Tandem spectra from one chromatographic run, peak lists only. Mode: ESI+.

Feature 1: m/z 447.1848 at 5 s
VERY STRONG (>70%): [155.0700]
STRONG (30-70%): [447.1870; 173.0809]
MEDIUM (10-30%): [217.1101; 215.0939; 111.0456]
WEAK (<10%): [171.0665; 169.0521; 156.0750; 129.0558; 125.0244; 103.0403; 101.0606; 99.0454]

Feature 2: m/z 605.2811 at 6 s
VERY STRONG (>70%): [155.0724]
STRONG (30-70%): [217.1104; 173.0833]
MEDIUM (10-30%): [605.2875; 111.0456]
WEAK (<10%): [452.2141; 389.1845; 258.2503; 156.0759; 146.0382; 139.8807; 129.0556]

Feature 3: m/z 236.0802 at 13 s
VERY STRONG (>70%): [213.9224]
MEDIUM (10-30%): [231.9333; 214.0889; 203.9380; 201.9257; 183.9149; 169.9332; 163.0299; 155.0723]
WEAK (<10%): [219.9336; 214.9265; 185.9304; 181.0405; 84.9612]

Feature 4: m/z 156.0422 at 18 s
VERY STRONG (>70%): [110.0715]
STRONG (30-70%): [156.0420]
MEDIUM (10-30%): [125.0026]
WEAK (<10%): [130.0628; 115.0994; 111.0749; 106.9922; 100.0761; 97.0080; 95.0608; 93.0451; 83.0609]

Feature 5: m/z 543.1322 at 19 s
VERY STRONG (>70%): [543.1317]
MEDIUM (10-30%): [212.8516; 201.9336; 112.8959]
WEAK (<10%): [446.7554; 428.7492; 352.7632; 348.7789; 214.8529; 201.9669; 196.8775; 174.8974; 140.9124; 114.8933]

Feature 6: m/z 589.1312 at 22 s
VERY STRONG (>70%): [423.0804]
MEDIUM (10-30%): [441.0915; 424.0830; 381.0711; 279.0388; 261.0278; 243.0177; 219.0172; 201.0071]
WEAK (<10%): [345.0533; 285.0328; 212.8547; 170.9987; 152.0588]

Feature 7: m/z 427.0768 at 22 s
VERY STRONG (>70%): [279.0383]
STRONG (30-70%): [321.0489; 307.0331; 297.0492; 261.0278; 243.0173; 219.0174; 201.0068; 136.0618]
MEDIUM (10-30%): [367.0549; 298.0523; 177.0070; 158.9964; 98.9768]

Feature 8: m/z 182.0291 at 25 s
VERY STRONG (>70%): [159.0130]
STRONG (30-70%): [136.0756; 113.9639]
MEDIUM (10-30%): [165.0545; 160.0134; 144.9974; 131.9741; 130.9818; 123.0442; 116.9664]
WEAK (<10%): [159.9691; 156.9974; 147.0439; 119.0493]

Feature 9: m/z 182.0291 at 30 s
VERY STRONG (>70%): [159.0129; 113.9639]
STRONG (30-70%): [131.9741]
MEDIUM (10-30%): [159.9689; 144.9973; 141.9585; 130.9818; 116.9663]
WEAK (<10%): [160.0134; 158.9771; 156.9974; 136.0756; 123.0918; 90.9481]

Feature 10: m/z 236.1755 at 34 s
VERY STRONG (>70%): [207.1365]
STRONG (30-70%): [236.1755; 213.9224; 88.0762]
MEDIUM (10-30%): [208.1399; 155.0701; 149.0707]
WEAK (<10%): [231.9337; 214.0854; 201.9225; 183.9120; 169.9346; 163.0300; 148.0870]

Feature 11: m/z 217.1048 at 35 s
VERY STRONG (>70%): [217.1046]
MEDIUM (10-30%): [173.0807; 155.0701; 111.0443]
WEAK (<10%): [200.0429; 199.0974; 194.9434; 172.9525; 156.0734; 129.0547; 101.0600; 89.0603; 87.0444; 83.0497]

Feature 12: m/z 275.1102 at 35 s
VERY STRONG (>70%): [172.9545]
STRONG (30-70%): [270.9320; 253.8829; 231.0858; 190.9639; 187.0594; 173.0821; 87.0453]
MEDIUM (10-30%): [265.8453; 259.8952; 250.1356; 229.9309; 190.0916; 155.0710]

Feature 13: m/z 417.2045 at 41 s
VERY STRONG (>70%): [192.0766]
STRONG (30-70%): [209.1028; 173.0807; 155.0702]
MEDIUM (10-30%): [217.1067; 193.0824; 111.0453]
WEAK (<10%): [345.1582; 210.1080; 175.0529; 149.0728; 140.0697; 129.0560; 101.0611]

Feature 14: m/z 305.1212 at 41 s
VERY STRONG (>70%): [305.1208]
MEDIUM (10-30%): [130.0515; 84.0451]
WEAK (<10%): [265.8963; 231.0458; 155.0720; 131.9947; 122.0613; 84.9609]

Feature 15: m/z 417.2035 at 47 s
VERY STRONG (>70%): [192.0766]
STRONG (30-70%): [209.1031]
MEDIUM (10-30%): [193.0827; 173.0810; 155.0703]
WEAK (<10%): [289.0459; 217.1102; 210.1090; 149.0723; 140.0694; 129.0556; 111.0457; 83.0505]

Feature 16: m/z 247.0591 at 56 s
VERY STRONG (>70%): [247.0595]
MEDIUM (10-30%): [237.9117; 224.9310; 84.9612]
WEAK (<10%): [232.0751; 203.0260; 192.9122; 155.0723; 129.0558; 124.0881; 115.0955; 114.0926; 111.0452; 100.0767]

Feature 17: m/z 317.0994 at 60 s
VERY STRONG (>70%): [216.1263; 102.0919]
MEDIUM (10-30%): [294.8709; 217.1290; 176.0936; 159.0661; 123.1180; 103.0960; 87.0855]

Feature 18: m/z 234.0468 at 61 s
VERY STRONG (>70%): [88.0762]
STRONG (30-70%): [149.0709]
MEDIUM (10-30%): [213.9224]
WEAK (<10%): [231.9331; 214.0889; 203.9384; 201.9257; 183.9122; 163.0276; 155.0701; 150.0745; 114.0552; 89.0805]

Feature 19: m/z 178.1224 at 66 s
VERY STRONG (>70%): [178.1254]
STRONG (30-70%): [172.9550; 119.0509]
MEDIUM (10-30%): [174.9877; 91.0558]
WEAK (<10%): [155.9771; 154.9439; 149.1096; 149.0711; 136.9332; 123.0933; 121.0667; 120.0545; 88.0230]

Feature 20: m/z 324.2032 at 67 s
VERY STRONG (>70%): [88.0762]
STRONG (30-70%): [279.1497]
MEDIUM (10-30%): [217.1072; 192.0768; 173.0834; 155.0724]
WEAK (<10%): [280.1508; 279.1174; 218.1122; 145.0504; 111.0453; 97.0295; 89.0801; 85.0296]

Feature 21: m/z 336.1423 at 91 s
VERY STRONG (>70%): [336.1416]
WEAK (<10%): [214.0607]

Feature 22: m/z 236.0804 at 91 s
VERY STRONG (>70%): [213.9225]
STRONG (30-70%): [236.0805; 155.0701]
MEDIUM (10-30%): [231.9323; 214.9261; 214.0888; 203.9384; 201.9225; 183.9121; 178.0609; 169.9326; 163.0275; 133.0876; 89.0603]

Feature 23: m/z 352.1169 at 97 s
VERY STRONG (>70%): [352.1159]
WEAK (<10%): [164.2293; 146.2391; 100.1491; 99.5522; 89.1091]

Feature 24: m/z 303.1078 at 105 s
VERY STRONG (>70%): [303.1099]
WEAK (<10%): [263.9077; 259.0812; 253.8844; 245.1021; 231.0864; 226.8965; 208.8841; 187.0600; 155.0718; 123.0933; 100.0768; 91.9245; 84.9607]

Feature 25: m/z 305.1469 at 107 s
VERY STRONG (>70%): [145.0755]
STRONG (30-70%): [263.9084; 189.0658; 173.0834]
MEDIUM (10-30%): [254.8081; 217.1090; 211.1666; 155.0718; 127.0889; 87.0450]

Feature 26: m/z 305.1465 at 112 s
VERY STRONG (>70%): [145.0755]
MEDIUM (10-30%): [299.8110; 288.0304; 279.0236; 245.1040; 241.8459; 239.0532; 191.8724; 189.0647; 155.0718; 139.0739; 136.0455]

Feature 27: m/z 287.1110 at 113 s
VERY STRONG (>70%): [179.0000]
MEDIUM (10-30%): [271.0261; 258.0186; 200.0428; 188.0129; 187.9793; 173.9971; 134.9757; 116.9637]
WEAK (<10%): [276.0280; 218.9986; 203.0030; 192.0107; 160.9893]

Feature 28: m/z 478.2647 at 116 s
VERY STRONG (>70%): [257.0989]
MEDIUM (10-30%): [433.2163; 155.0713]
WEAK (<10%): [335.3592; 258.1061]

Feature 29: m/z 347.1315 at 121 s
VERY STRONG (>70%): [347.1306]
WEAK (<10%): [313.1295; 303.1100; 262.1202; 259.0831; 245.1020; 187.0590; 173.0822; 155.0718; 137.1250; 136.0630; 111.0441; 88.0768]

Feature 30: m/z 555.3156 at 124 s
VERY STRONG (>70%): [289.1518]
MEDIUM (10-30%): [290.1548; 145.0735]
WEAK (<10%): [189.0632]

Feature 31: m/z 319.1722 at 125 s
VERY STRONG (>70%): [319.1722]
WEAK (<10%): [319.1381]

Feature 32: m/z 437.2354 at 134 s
VERY STRONG (>70%): [437.2351]
WEAK (<10%): [436.2209]

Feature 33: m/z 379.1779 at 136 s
VERY STRONG (>70%): [379.1788]
MEDIUM (10-30%): [362.1221]
WEAK (<10%): [363.1371; 336.1484; 291.1139; 251.0825; 233.0722; 214.0585; 207.0554; 189.1011; 188.0795]

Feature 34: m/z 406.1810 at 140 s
VERY STRONG (>70%): [406.1844]
STRONG (30-70%): [319.1160; 251.0800]
MEDIUM (10-30%): [389.1801; 361.1164; 273.0642; 173.0813; 163.0301; 155.0701]
WEAK (<10%): [390.1915; 320.1246; 317.0933; 156.0756; 111.0454]

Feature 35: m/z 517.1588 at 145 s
VERY STRONG (>70%): [301.0591]
STRONG (30-70%): [319.0697]
MEDIUM (10-30%): [302.0624]
WEAK (<10%): [320.0732; 273.0641; 229.0380]

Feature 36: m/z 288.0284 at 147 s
VERY STRONG (>70%): [181.0620]
STRONG (30-70%): [288.0287]
MEDIUM (10-30%): [173.9998; 163.0300; 145.0755]
WEAK (<10%): [258.0225; 205.9903; 203.0029; 192.0107; 189.0657; 188.0156; 187.9791; 179.0026; 159.0692]

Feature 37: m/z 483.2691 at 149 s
VERY STRONG (>70%): [167.0813]
MEDIUM (10-30%): [249.1593; 149.0708; 83.0860]
WEAK (<10%): [250.1628; 193.0970; 168.0850; 121.0760]

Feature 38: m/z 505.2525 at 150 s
VERY STRONG (>70%): [239.0887]
MEDIUM (10-30%): [309.0407; 289.1517; 240.0920]
WEAK (<10%): [291.0296; 290.1546; 239.0664; 239.0551; 145.0734; 89.0603]

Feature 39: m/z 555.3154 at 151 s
VERY STRONG (>70%): [289.1518]
MEDIUM (10-30%): [290.1544; 145.0736]
WEAK (<10%): [555.3076; 289.1222; 189.0652]

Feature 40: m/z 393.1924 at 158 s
VERY STRONG (>70%): [393.1909]
MEDIUM (10-30%): [257.1358]
WEAK (<10%): [375.1853; 259.1113; 258.1420; 213.1128; 173.0825; 155.0714; 151.0293; 150.0287; 149.0233]

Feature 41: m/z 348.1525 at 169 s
VERY STRONG (>70%): [348.1528]
STRONG (30-70%): [232.0690]
MEDIUM (10-30%): [188.0793; 175.0450]
WEAK (<10%): [331.1267; 233.0726; 214.0590; 202.1074; 189.0838; 176.0464; 157.0835; 147.0501; 143.0937; 123.1172]

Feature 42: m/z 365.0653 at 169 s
VERY STRONG (>70%): [191.0225; 163.0276]
STRONG (30-70%): [365.0650]
MEDIUM (10-30%): [209.0330; 181.0381; 145.0170; 119.0016]
WEAK (<10%): [192.0260; 164.0308; 137.0121; 100.9913; 84.9601]

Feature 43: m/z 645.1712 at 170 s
VERY STRONG (>70%): [365.0650; 191.0225]
STRONG (30-70%): [163.0276]
MEDIUM (10-30%): [383.0755; 366.0681; 209.0330; 181.0381]
WEAK (<10%): [384.0793; 192.0257; 164.0310; 145.0169; 137.0120; 119.0017; 100.9913]

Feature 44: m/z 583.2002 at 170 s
VERY STRONG (>70%): [303.0947]
MEDIUM (10-30%): [304.0978]

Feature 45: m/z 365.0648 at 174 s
VERY STRONG (>70%): [191.0225; 163.0276]
STRONG (30-70%): [365.0653]
MEDIUM (10-30%): [209.0330; 181.0380; 145.0168; 119.0017]
WEAK (<10%): [192.0256; 188.0794; 164.0308; 155.0704; 137.0121; 100.9913; 84.9601]

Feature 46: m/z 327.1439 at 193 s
VERY STRONG (>70%): [103.0757]
STRONG (30-70%): [151.0865; 89.0602]
MEDIUM (10-30%): [173.0807; 155.0702; 147.1015; 133.0859; 111.0443]
WEAK (<10%): [217.0383; 177.1120; 152.0901; 123.0917; 106.0654; 104.0802]

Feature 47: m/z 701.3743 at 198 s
VERY STRONG (>70%): [701.3710]
WEAK (<10%): [393.1049]

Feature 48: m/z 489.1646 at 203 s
VERY STRONG (>70%): [489.1643; 251.0799]
STRONG (30-70%): [361.1165; 273.0641]
MEDIUM (10-30%): [252.0832; 163.0276]
WEAK (<10%): [362.1194; 291.0745; 274.0676; 255.0536; 181.0381; 145.0170; 103.0757; 89.0601]

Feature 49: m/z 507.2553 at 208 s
VERY STRONG (>70%): [507.2561]
WEAK (<10%): [506.2554]

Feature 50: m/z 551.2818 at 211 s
VERY STRONG (>70%): [551.2827]
WEAK (<10%): [282.1222]

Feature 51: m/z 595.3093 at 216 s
VERY STRONG (>70%): [595.3087]
WEAK (<10%): [595.2184; 594.3076]

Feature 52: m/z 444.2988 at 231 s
VERY STRONG (>70%): [103.0756]
STRONG (30-70%): [147.1014; 89.0601]
MEDIUM (10-30%): [133.0858]
WEAK (<10%): [429.2685; 385.2430; 341.2176; 177.1119; 149.0707; 148.1047; 123.0917; 117.0911; 104.0789; 87.0445]

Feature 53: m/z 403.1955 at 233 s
VERY STRONG (>70%): [155.0701]
MEDIUM (10-30%): [403.1927; 187.0963; 156.0734; 111.0443]
WEAK (<10%): [359.1700; 133.0859; 129.0546; 127.0754; 115.0755; 103.0757; 100.0522; 89.0602; 83.0497]

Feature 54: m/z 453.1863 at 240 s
VERY STRONG (>70%): [219.0761]
STRONG (30-70%): [173.0807; 155.0701]
MEDIUM (10-30%): [261.1328; 237.0866; 220.0794; 217.1068; 111.0442]
WEAK (<10%): [453.1855; 325.1389; 281.1127; 175.0501; 156.0734; 83.0496]

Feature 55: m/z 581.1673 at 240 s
VERY STRONG (>70%): [251.0798]
STRONG (30-70%): [361.1165]
MEDIUM (10-30%): [581.1661; 362.1199; 273.0641; 163.0276]
WEAK (<10%): [317.0898; 259.1072; 255.0535; 252.0831; 207.0538; 181.0380; 155.0700; 145.0166]

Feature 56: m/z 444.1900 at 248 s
VERY STRONG (>70%): [228.0914]
MEDIUM (10-30%): [257.0865; 229.0913; 164.0678; 155.0701]
WEAK (<10%): [275.0972; 258.0890; 173.0757; 151.0803; 147.1014; 142.0731; 111.0456; 103.0756; 89.0602]

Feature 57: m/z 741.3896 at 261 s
VERY STRONG (>70%): [155.0701]
STRONG (30-70%): [173.0807]
MEDIUM (10-30%): [261.1328; 217.1068; 133.0859; 111.0443; 89.0602]
WEAK (<10%): [433.2063; 389.1800; 199.0963; 156.0734; 137.0596; 127.0754; 83.0496]

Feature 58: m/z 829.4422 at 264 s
VERY STRONG (>70%): [155.0701]
STRONG (30-70%): [173.0807]
MEDIUM (10-30%): [261.1329; 217.1068; 133.0859; 111.0442; 89.0602]
WEAK (<10%): [477.2321; 433.2063; 389.1802; 199.0962; 156.0734; 137.0596; 83.0496]

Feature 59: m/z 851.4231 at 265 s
VERY STRONG (>70%): [851.4233]
WEAK (<10%): [173.0809; 156.0734; 155.0701; 111.0455; 89.0612]

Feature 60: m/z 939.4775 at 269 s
VERY STRONG (>70%): [939.4763]
WEAK (<10%): [433.2148; 229.1109; 217.1098; 174.0864; 173.0810; 156.0751; 155.0701; 133.0872; 129.0549; 111.0448; 89.0609]

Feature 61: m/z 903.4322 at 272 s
VERY STRONG (>70%): [155.0701]
STRONG (30-70%): [259.1073; 217.1067]
MEDIUM (10-30%): [433.2062; 365.1702; 261.1330; 193.0969; 173.0806; 149.0708; 111.0442]
WEAK (<10%): [649.3062; 231.1123; 213.1020; 156.0734]

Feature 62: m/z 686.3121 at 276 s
VERY STRONG (>70%): [155.0701]
STRONG (30-70%): [219.0762; 217.1068; 173.0807]
MEDIUM (10-30%): [669.2858; 433.2061; 389.1799; 281.1126; 261.1329; 111.0443]
WEAK (<10%): [670.2893; 237.0865; 220.0796; 156.0734]

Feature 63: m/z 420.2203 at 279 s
VERY STRONG (>70%): [173.0807; 155.0701]
STRONG (30-70%): [219.1119; 218.1101; 217.1067; 175.0855; 174.0840; 157.0750; 156.0734; 111.0442]
MEDIUM (10-30%): [420.2194; 347.1591; 129.0546; 112.0476]

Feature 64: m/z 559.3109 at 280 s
VERY STRONG (>70%): [167.0813]
STRONG (30-70%): [359.1344]
MEDIUM (10-30%): [149.0708; 123.0917]
WEAK (<10%): [442.2155; 441.2125; 360.1374; 315.1445; 168.0849; 155.0700; 83.0860]

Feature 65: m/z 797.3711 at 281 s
VERY STRONG (>70%): [155.0701]
STRONG (30-70%): [259.1074]
MEDIUM (10-30%): [797.3687; 303.1334; 231.1124; 217.1068; 193.0971; 173.0807; 156.0735; 111.0443]
WEAK (<10%): [241.0970; 213.1021; 149.0708; 83.0496]

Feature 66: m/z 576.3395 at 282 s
VERY STRONG (>70%): [167.0814]
STRONG (30-70%): [359.1345]
MEDIUM (10-30%): [441.2126; 360.1382; 149.0709; 123.0918]
WEAK (<10%): [523.2914; 442.2162; 315.1445; 168.0850; 155.0701; 103.0757; 89.0602; 83.0861]

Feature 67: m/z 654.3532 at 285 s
VERY STRONG (>70%): [155.0701]
STRONG (30-70%): [187.0963; 173.0807]
MEDIUM (10-30%): [389.1802; 261.1329; 217.1067; 156.0734; 129.0546; 111.0443; 89.0602]
WEAK (<10%): [637.3423; 433.2064; 227.1275; 133.0859]

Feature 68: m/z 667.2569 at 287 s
VERY STRONG (>70%): [667.2581]
STRONG (30-70%): [219.0762; 155.0701]
MEDIUM (10-30%): [389.1801; 261.1328; 217.1068; 173.0808; 111.0442]
WEAK (<10%): [435.1756; 433.2071; 325.1392; 281.1129; 103.0757; 89.0602]

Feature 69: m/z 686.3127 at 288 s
VERY STRONG (>70%): [219.0762; 155.0701]
STRONG (30-70%): [217.1068; 173.0807]
MEDIUM (10-30%): [669.2858; 435.1750; 433.2063; 389.1800; 281.1127; 261.1329; 111.0443]
WEAK (<10%): [325.1389; 220.0795; 156.0734]

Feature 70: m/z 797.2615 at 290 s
VERY STRONG (>70%): [361.1165; 251.0798]
MEDIUM (10-30%): [471.1532; 362.1197; 273.0641; 163.0275]
WEAK (<10%): [577.2155; 472.1566; 317.0904; 291.0746; 255.0535; 252.0832; 181.0380; 155.0701]

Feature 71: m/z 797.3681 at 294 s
VERY STRONG (>70%): [155.0701]
STRONG (30-70%): [259.1074]
MEDIUM (10-30%): [303.1334; 231.1125; 217.1068; 193.0971; 173.0807; 111.0443]
WEAK (<10%): [797.3689; 260.1107; 213.1019; 175.0501; 156.0735; 149.0709]

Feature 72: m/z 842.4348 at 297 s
VERY STRONG (>70%): [155.0701]
STRONG (30-70%): [173.0807]
MEDIUM (10-30%): [217.1068; 111.0442]
WEAK (<10%): [825.4101; 433.2063; 389.1799; 261.1328; 199.0962; 156.0734; 137.0596; 127.0754; 89.0601; 83.0496]

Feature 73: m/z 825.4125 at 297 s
VERY STRONG (>70%): [155.0701]
STRONG (30-70%): [173.0807]
MEDIUM (10-30%): [217.1068; 111.0443; 89.0602]
WEAK (<10%): [433.2063; 389.1802; 261.1330; 199.0964; 156.0734; 137.0596; 129.0547; 127.0754; 83.0496]

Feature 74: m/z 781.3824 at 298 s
VERY STRONG (>70%): [155.0701]
STRONG (30-70%): [173.0807]
MEDIUM (10-30%): [217.1068; 111.0443]
WEAK (<10%): [433.2064; 389.1801; 261.1328; 199.0963; 156.0734; 137.0596; 129.0546; 127.0754; 89.0601; 83.0496]

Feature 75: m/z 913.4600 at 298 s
VERY STRONG (>70%): [155.0701]
STRONG (30-70%): [173.0807]
MEDIUM (10-30%): [217.1067; 111.0442; 89.0601]
WEAK (<10%): [433.2060; 389.1798; 261.1328; 199.0963; 156.0734; 137.0596; 133.0859; 127.0754; 83.0496]

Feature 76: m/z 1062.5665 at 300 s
VERY STRONG (>70%): [155.0701]
STRONG (30-70%): [173.0807]
MEDIUM (10-30%): [261.1328; 217.1068; 133.0859; 111.0443; 89.0602]
WEAK (<10%): [433.2062; 389.1801; 199.0963; 181.0857; 156.0734; 137.0596; 83.0496]

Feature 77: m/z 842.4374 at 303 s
VERY STRONG (>70%): [155.0701]
STRONG (30-70%): [217.1068; 173.0807]
MEDIUM (10-30%): [261.1331; 111.0443; 89.0602]
WEAK (<10%): [825.4136; 693.3354; 433.2068; 389.1801; 156.0735; 137.0614; 133.0876; 83.0497]

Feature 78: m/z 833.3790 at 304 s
VERY STRONG (>70%): [155.0701]
STRONG (30-70%): [833.3769; 217.1067; 173.0807; 111.0442]
MEDIUM (10-30%): [433.2065; 229.1067; 129.0546; 83.0497]
WEAK (<10%): [389.1804; 175.0751; 156.0734; 147.0649; 101.0600]

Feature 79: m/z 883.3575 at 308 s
VERY STRONG (>70%): [883.3569]
MEDIUM (10-30%): [155.0701]
WEAK (<10%): [736.3031; 735.2980; 709.3293; 433.2051; 389.1805; 261.1375; 219.0766; 217.1068; 173.0806; 149.0730; 111.0455; 103.0764]

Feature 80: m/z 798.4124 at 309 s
VERY STRONG (>70%): [155.0701]
STRONG (30-70%): [173.0808]
MEDIUM (10-30%): [693.3324; 433.2064; 261.1329; 217.1068; 111.0443]
WEAK (<10%): [694.3358; 649.3062; 389.1802; 156.0735; 137.0614; 129.0547; 83.0496]

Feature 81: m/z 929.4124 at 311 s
VERY STRONG (>70%): [155.0701]
STRONG (30-70%): [219.0761; 217.1068]
MEDIUM (10-30%): [433.2062; 173.0807; 111.0442]
WEAK (<10%): [649.3055; 389.1800; 281.1127; 261.1328; 220.0794; 156.0734; 127.0754; 83.0496]

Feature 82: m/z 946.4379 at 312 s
VERY STRONG (>70%): [155.0701]
STRONG (30-70%): [219.0761; 217.1067; 173.0807]
MEDIUM (10-30%): [433.2062; 111.0442]
WEAK (<10%): [649.3054; 435.1738; 389.1802; 281.1127; 261.1328; 220.0793; 156.0733; 83.0496]

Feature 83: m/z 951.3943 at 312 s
VERY STRONG (>70%): [951.3930]
WEAK (<10%): [908.4224; 907.4164; 777.3494; 219.0791; 173.0830; 155.0702; 149.0717]

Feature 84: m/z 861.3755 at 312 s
VERY STRONG (>70%): [155.0701]
STRONG (30-70%): [259.1074; 219.0761; 217.1068; 149.0709]
MEDIUM (10-30%): [433.2063; 365.1702; 323.1134; 193.0970; 173.0808; 111.0443]
WEAK (<10%): [213.1019; 175.0866; 156.0733]

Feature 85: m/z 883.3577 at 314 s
VERY STRONG (>70%): [883.3566]
STRONG (30-70%): [155.0701]
MEDIUM (10-30%): [219.0798; 217.1104; 173.0808]
WEAK (<10%): [735.3099; 605.2878; 433.2056; 389.1796; 261.1381; 149.0724; 129.0562; 111.0443; 83.0506]

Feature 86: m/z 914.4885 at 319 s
VERY STRONG (>70%): [155.0701]
STRONG (30-70%): [173.0807]
MEDIUM (10-30%): [217.1068; 129.0546; 111.0442; 89.0601]
WEAK (<10%): [433.2061; 389.1803; 261.1328; 187.0961; 156.0735; 137.0596; 133.0858; 83.0497]

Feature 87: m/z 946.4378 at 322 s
VERY STRONG (>70%): [155.0701]
STRONG (30-70%): [219.0761; 217.1068]
MEDIUM (10-30%): [433.2062; 173.0807; 111.0442]
WEAK (<10%): [649.3060; 389.1797; 325.1390; 281.1127; 261.1328; 220.0794; 156.0733; 83.0496]

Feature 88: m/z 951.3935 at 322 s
VERY STRONG (>70%): [951.3931]
WEAK (<10%): [908.4008; 907.4056; 777.3683; 759.3400; 486.1850; 219.0760; 217.1105; 155.0701]

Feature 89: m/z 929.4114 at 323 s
VERY STRONG (>70%): [155.0701]
STRONG (30-70%): [219.0761; 217.1068]
MEDIUM (10-30%): [433.2062; 173.0807; 111.0442]
WEAK (<10%): [649.3055; 389.1799; 325.1390; 281.1126; 261.1328; 220.0794; 156.0733; 83.0496]

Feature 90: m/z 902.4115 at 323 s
VERY STRONG (>70%): [155.0701]
STRONG (30-70%): [219.0761; 217.1068; 173.0807]
MEDIUM (10-30%): [433.2063; 389.1801; 261.1328; 111.0442]
WEAK (<10%): [885.3840; 605.2800; 435.1745; 325.1391; 281.1127; 156.0734]

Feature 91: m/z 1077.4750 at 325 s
VERY STRONG (>70%): [155.0700]
STRONG (30-70%): [259.1072; 219.0760; 217.1067]
MEDIUM (10-30%): [433.2060; 365.1698; 213.1019; 193.0969; 173.0807; 149.0707; 111.0442]
WEAK (<10%): [261.1327; 175.0866; 156.0734]

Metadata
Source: Homo sapiens
Instrument: Q Exactive
Study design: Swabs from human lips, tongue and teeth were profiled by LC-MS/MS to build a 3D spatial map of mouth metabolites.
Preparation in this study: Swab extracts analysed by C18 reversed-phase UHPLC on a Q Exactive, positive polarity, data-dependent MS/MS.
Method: C18 RP-UHPLC, Q Exactive, positive mode
Material: mouth swab
Dataset: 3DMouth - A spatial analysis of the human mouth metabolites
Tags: Human, Swab, Mouth, Teeth
